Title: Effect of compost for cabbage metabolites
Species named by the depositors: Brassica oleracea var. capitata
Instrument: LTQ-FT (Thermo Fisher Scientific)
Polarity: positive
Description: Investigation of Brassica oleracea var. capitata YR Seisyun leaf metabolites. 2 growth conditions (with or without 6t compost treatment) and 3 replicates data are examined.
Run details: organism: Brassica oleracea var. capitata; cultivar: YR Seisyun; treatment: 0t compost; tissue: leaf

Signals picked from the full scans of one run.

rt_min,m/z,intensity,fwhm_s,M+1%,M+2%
28.21,304.646,1.1e4,20,-,-
28.21,541.612,9.5e3,17,-,-
28.24,610.273,2.3e4,253,-,-
28.24,241.074,1.3e4,57,-,-
28.24,199.029,1.2e4,22,-,-
28.24,223.500,1.1e4,46,-,-
28.27,239.212,8.6e3,32,-,-
28.30,381.035,2.9e4,8,-,-
28.30,198.185,1.2e4,32,-,-
28.30,142.097,1.0e4,50,-,-
28.30,189.019,9.1e3,33,-,-
28.38,249.206,2.2e4,12,-,-
28.41,308.000,1.9e4,14,-,-
28.41,811.901,1.1e4,21,-,-
28.41,377.047,9.3e3,17,-,-
28.44,381.035,3.6e4,12,-,-
28.50,188.016,2.0e4,29,-,-
28.50,224.185,1.6e4,19,-,-
28.50,223.501,1.2e4,19,-,-
28.50,1147.756,1.1e4,98,-,-
28.57,304.645,9.2e3,49,-,-
28.60,541.280,2.7e4,58,-,-
28.60,834.405,1.4e4,17,-,-
28.60,117.590,1.0e4,33,-,-
28.60,447.250,9.1e3,61,-,-
28.63,381.035,2.7e4,24,-,-
28.63,1133.741,1.1e4,49,-,-
28.66,188.019,2.1e4,31,-,-
28.69,610.305,8.9e3,160,-,-
28.72,612.289,1.4e4,54,-,-
28.80,540.593,1.2e4,17,-,-
28.86,812.419,1.2e4,41,-,-
28.89,117.590,1.4e4,62,-,-
28.89,1102.622,1.3e4,105,-,-
28.89,199.029,1.2e4,20,-,-
28.89,142.097,9.8e3,35,-,-
28.92,541.281,2.1e4,22,-,-
28.92,224.185,1.8e4,14,-,-
28.92,540.604,1.3e4,25,-,-
28.98,382.029,2.7e4,39,-,-
29.03,309.997,1.6e4,44,-,-
29.03,380.037,1.5e4,10,-,-
29.06,308.000,1.9e4,41,-,-
29.06,379.029,1.4e4,128,-,-
29.06,1118.764,1.0e4,52,-,-
29.09,241.074,1.1e4,17,-,-
29.12,188.019,2.3e4,48,-,-
29.12,559.362,1.1e4,109,-,-
29.12,726.377,8.9e3,16,-,-
29.15,249.206,2.0e4,15,-,-
29.15,224.185,2.0e4,14,-,-
29.15,726.326,1.1e4,12,-,-
29.18,188.021,8.4e3,19,-,-
29.18,199.029,8.3e3,11,-,-
29.21,381.035,3.3e4,25,-,-
29.21,541.281,3.0e4,37,-,-
29.21,188.020,2.3e4,24,-,-
29.21,551.852,2.1e4,33,-,-
29.21,304.646,1.2e4,12,-,-
29.28,382.029,2.8e4,14,-,-
29.28,199.029,1.6e4,14,-,-
29.28,610.295,1.5e4,15,-,-
29.28,207.159,9.2e3,10,-,-
29.28,405.459,8.7e3,17,-,-
29.31,198.185,1.4e4,11,-,-
29.31,469.339,9.7e3,65,-,-
29.31,143.118,8.8e3,27,-,-
29.34,189.015,1.4e4,58,-,-
29.34,1101.734,1.1e4,27,-,-
29.34,1124.598,1.1e4,54,-,-
29.34,540.938,9.7e3,14,-,-
29.37,812.421,1.5e4,10,-,-
29.40,241.074,1.6e4,24,-,-
29.43,380.022,2.4e4,686,-,-
29.43,1495.807,1.7e4,200,-,-
29.48,382.029,2.4e4,17,-,-
29.48,834.407,1.3e4,27,-,-
29.51,381.035,3.0e4,27,-,-
29.51,380.036,1.9e4,20,-,-
29.51,1132.736,1.8e4,65,-,-
29.51,223.497,1.0e4,27,-,-
29.54,819.413,1.0e4,51,-,-
29.57,188.016,2.4e4,85,-,-
29.57,377.046,1.1e4,12,-,-
29.57,1104.703,9.9e3,76,-,-
29.63,224.185,2.1e4,24,-,-
29.74,189.017,1.3e4,53,-,-
29.77,1121.729,1.8e4,21,-,-
29.80,266.232,4.8e4,124,-,-
29.80,850.543,1.1e4,24,-,-
29.83,541.615,1.6e4,12,-,-
29.83,811.901,1.5e4,19,-,-
29.83,304.645,9.9e3,29,-,-
29.86,810.953,9.1e3,52,-,-
29.89,199.029,1.2e4,14,-,-
29.89,834.521,1.1e4,25,-,-
29.89,198.185,1.1e4,41,-,-
29.93,188.019,2.6e4,31,-,-
29.93,551.852,2.4e4,35,-,-
29.93,308.000,1.9e4,51,-,-
29.93,117.590,1.4e4,22,-,-
29.93,142.097,1.4e4,77,-,-
29.93,223.498,9.3e3,20,-,-
29.96,249.206,2.1e4,64,-,-
29.99,627.244,2.7e4,9,-,-
29.99,324.206,9.4e3,14,-,-
30.02,612.288,1.3e4,73,-,-
30.05,241.074,1.6e4,37,-,-
30.05,189.018,1.4e4,19,-,-
30.08,224.185,1.8e4,8,-,-
30.08,493.116,1.6e4,44,-,-
30.11,377.046,9.5e3,24,-,-
30.16,1118.763,1.1e4,8,-,-
30.19,381.035,3.5e4,17,-,-
30.19,541.280,3.1e4,36,-,-
30.19,629.260,2.6e4,10,-,-
30.19,189.015,1.5e4,44,-,-
30.19,540.604,1.5e4,24,-,-
30.19,379.043,1.0e4,14,-,-
30.22,223.494,9.4e3,27,-,-
30.22,1123.717,9.1e3,21,-,-
30.25,468.176,2.0e4,7,-,-
30.25,380.037,1.6e4,34,-,-
30.28,309.997,1.6e4,48,-,-
30.31,266.232,4.1e4,19,-,-
30.31,224.185,1.8e4,19,-,-
30.39,381.035,2.8e4,10,-,-
30.39,405.447,1.3e4,34,-,-
30.39,315.092,1.0e4,39,-,-
30.45,611.276,1.4e4,12,-,-
30.48,610.260,2.8e4,791,-,-
30.48,304.646,9.8e3,41,-,-
30.51,382.029,2.2e4,27,-,-
30.51,540.938,1.2e4,51,-,-
30.51,469.339,1.2e4,202,45,-
30.51,541.614,1.0e4,14,-,-
30.51,223.496,9.5e3,15,-,-
30.54,189.018,1.5e4,47,-,-
30.57,1104.704,1.1e4,25,-,-
30.61,559.363,1.1e4,31,-,-
30.61,609.233,8.8e3,57,-,-
30.64,266.232,3.8e4,34,-,-
30.64,381.035,3.4e4,15,-,-
30.64,726.390,1.6e4,12,-,-
30.64,224.185,1.5e4,22,-,-
30.64,189.015,1.4e4,54,-,-
30.64,691.352,1.2e4,15,-,-
30.64,850.543,9.6e3,35,-,-
30.67,541.280,2.9e4,44,-,-
30.70,142.097,1.5e4,11,-,-
30.70,1141.655,1.4e4,56,-,-
30.73,188.016,2.5e4,59,-,-
30.73,834.407,8.8e3,14,-,-
30.76,1102.739,9.8e3,9,-,-
30.76,561.841,9.7e3,25,-,-
30.76,612.289,8.7e3,45,-,-
30.79,435.154,3.0e4,8,-,-
30.79,309.997,1.7e4,10,-,-
30.84,198.185,1.1e4,65,-,-
30.87,381.035,3.5e4,14,-,-
30.87,551.351,3.4e4,64,-,-
30.87,405.201,9.7e3,50,-,-
30.87,304.646,9.7e3,41,-,-
30.90,382.029,2.6e4,43,-,-
30.90,380.036,1.7e4,43,-,-
30.90,249.206,1.4e4,20,-,-
30.90,117.589,1.4e4,102,-,-
30.90,117.590,1.1e4,30,-,-
30.90,235.173,9.2e3,39,-,-
30.93,188.019,2.2e4,71,-,-
30.96,541.281,2.4e4,24,-,-
31.01,244.190,3.0e4,10,-,-
31.01,1104.704,1.2e4,38,-,-
31.01,540.604,1.2e4,25,-,-
31.04,309.997,1.4e4,27,-,-
31.04,117.590,1.3e4,10,-,-
31.07,249.206,1.7e4,20,-,-
31.07,469.347,1.2e4,39,-,-
31.07,224.011,9.8e3,22,-,-
31.13,405.459,8.4e3,17,-,-
31.16,237.187,8.8e3,22,-,-
31.18,224.185,1.7e4,31,-,-
31.26,540.604,1.1e4,20,-,-
31.26,611.304,1.0e4,24,-,-
31.29,812.419,1.6e4,23,-,-
31.29,117.590,1.2e4,14,-,-
31.29,223.496,1.0e4,14,-,-
31.32,239.211,1.0e4,50,-,-
31.38,189.015,1.5e4,32,-,-
31.41,188.019,2.2e4,51,-,-
31.41,199.029,9.4e3,16,-,-
31.44,610.273,2.1e4,269,-,-
31.47,224.186,1.6e4,16,-,-
31.50,551.852,2.3e4,48,-,-
31.50,1123.718,9.7e3,41,-,-
31.53,810.955,1.0e4,31,-,-
31.59,1101.764,8.7e3,11,-,-
31.62,189.015,1.7e4,13,-,-
31.62,249.206,1.5e4,13,-,-
31.62,1146.750,1.3e4,56,-,-
